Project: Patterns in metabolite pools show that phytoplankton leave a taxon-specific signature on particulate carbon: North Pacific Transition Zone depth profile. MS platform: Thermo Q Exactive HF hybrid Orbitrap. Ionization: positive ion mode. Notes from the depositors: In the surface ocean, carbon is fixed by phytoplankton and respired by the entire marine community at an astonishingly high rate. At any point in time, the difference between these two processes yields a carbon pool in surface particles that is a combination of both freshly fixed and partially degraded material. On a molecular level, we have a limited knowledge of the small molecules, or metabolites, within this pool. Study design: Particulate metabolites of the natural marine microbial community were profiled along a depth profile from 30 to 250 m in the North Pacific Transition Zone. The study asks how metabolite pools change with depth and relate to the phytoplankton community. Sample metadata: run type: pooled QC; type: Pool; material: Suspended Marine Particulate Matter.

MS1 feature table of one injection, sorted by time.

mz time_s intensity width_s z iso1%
223.192 638 5.6e4 16 - -
486.973 638 3.1e4 11 - -
169.028 639 9.1e4 18 - -
469.559 639 6.3e4 31 - -
136.087 639 4.6e4 14 - -
189.123 639 4.5e4 8 - -
423.546 639 3.8e4 20 - -
441.011 640 4.0e4 10 - -
82.066 640 3.3e4 6 - -
158.154 640 3.2e4 9 - -
228.207 641 5.2e4 12 - -
174.004 641 3.1e4 34 - -
169.072 641 3.0e4 10 - -
149.109 642 1.4e5 26 - -
166.053 642 1.1e5 12 - -
445.554 642 5.5e4 40 - -
130.123 643 1.0e5 15 - -
73.035 643 7.9e4 59 - -
608.558 643 7.4e4 39 - -
228.069 643 4.5e4 14 - -
124.006 643 4.0e4 16 - -
523.561 643 3.6e4 9 - -
443.058 644 1.6e5 36 - -
143.154 644 1.2e5 12 - -
527.556 644 7.2e4 36 - -
420.051 644 5.0e4 36 - -
500.055 645 1.1e5 25 - -
84.058 645 7.2e4 24 - -
369.544 645 3.8e4 11 - -
418.053 645 3.7e4 17 - -
421.549 646 2.3e5 42 - -
71.038 646 2.1e5 54 - -
472.555 646 2.0e5 42 - -
711.569 646 1.9e5 42 - -
174.113 646 4.3e4 13 - -
146.081 646 4.0e4 10 - -
135.102 646 3.6e4 18 - -
344.041 647 2.1e5 64 - -
662.061 647 2.0e5 41 - -
471.557 647 1.9e5 36 - -
550.562 647 1.2e5 36 - -
232.043 647 1.1e5 67 - -
221.128 647 6.0e4 14 - -
815.079 647 5.7e4 35 - -
191.074 647 4.8e4 8 - -
444.556 647 4.3e4 13 - -
163.133 647 3.5e4 11 - -
96.056 647 3.0e4 19 - -
313.545 648 2.0e5 36 - -
470.558 648 1.2e5 34 - -
314.544 648 1.0e5 43 - -
605.562 648 7.7e4 37 - -
339.547 648 5.0e4 28 - -
173.092 648 4.6e4 9 - -
549.564 648 4.4e4 26 - -
199.181 648 4.2e4 11 - -
713.566 649 2.7e5 39 - -
551.561 649 2.0e5 32 - -
610.055 649 1.7e5 36 - -
821.070 649 1.6e5 36 - -
819.073 649 1.5e5 47 - -
525.558 649 7.8e4 46 - -
162.043 649 3.5e4 7 - -
392.052 650 2.6e5 24 - -
495.063 650 2.6e5 52 - -
712.568 650 2.6e5 36 - -
720.055 650 2.3e5 53 - -
558.051 650 1.7e5 31 1 25
473.554 650 1.6e5 36 - -
367.547 650 1.6e5 40 - -
394.048 650 1.5e5 39 - -
872.575 650 1.3e5 36 - -
474.552 650 1.2e5 17 - -
526.557 650 9.5e4 28 - -
607.560 650 8.2e4 19 - -
722.052 650 8.0e4 69 - -
362.555 650 5.9e4 14 - -
214.191 650 5.1e4 12 - -
419.052 650 5.1e4 21 - -
552.559 650 2.7e5 47 - -
416.556 650 2.2e5 39 - -
161.063 650 1.3e5 6 - -
422.547 650 1.1e5 21 - -
606.561 650 7.6e4 36 - -
741.564 650 7.6e4 23 - -
877.568 650 7.1e4 17 1 68
602.068 650 6.9e4 36 - -
603.566 650 3.7e4 17 - -
341.045 651 2.6e5 43 - -
554.557 651 2.2e5 47 1 53
310.550 651 2.2e5 47 - -
505.048 651 1.1e5 49 - -
309.551 651 7.9e4 16 - -
475.551 651 7.1e4 12 - -
140.118 651 7.0e4 9 - -
880.064 651 5.4e4 38 - -
654.072 651 5.1e4 38 - -
447.551 651 3.6e4 8 - -
714.565 652 2.7e5 36 - -
363.553 652 1.9e5 44 - -
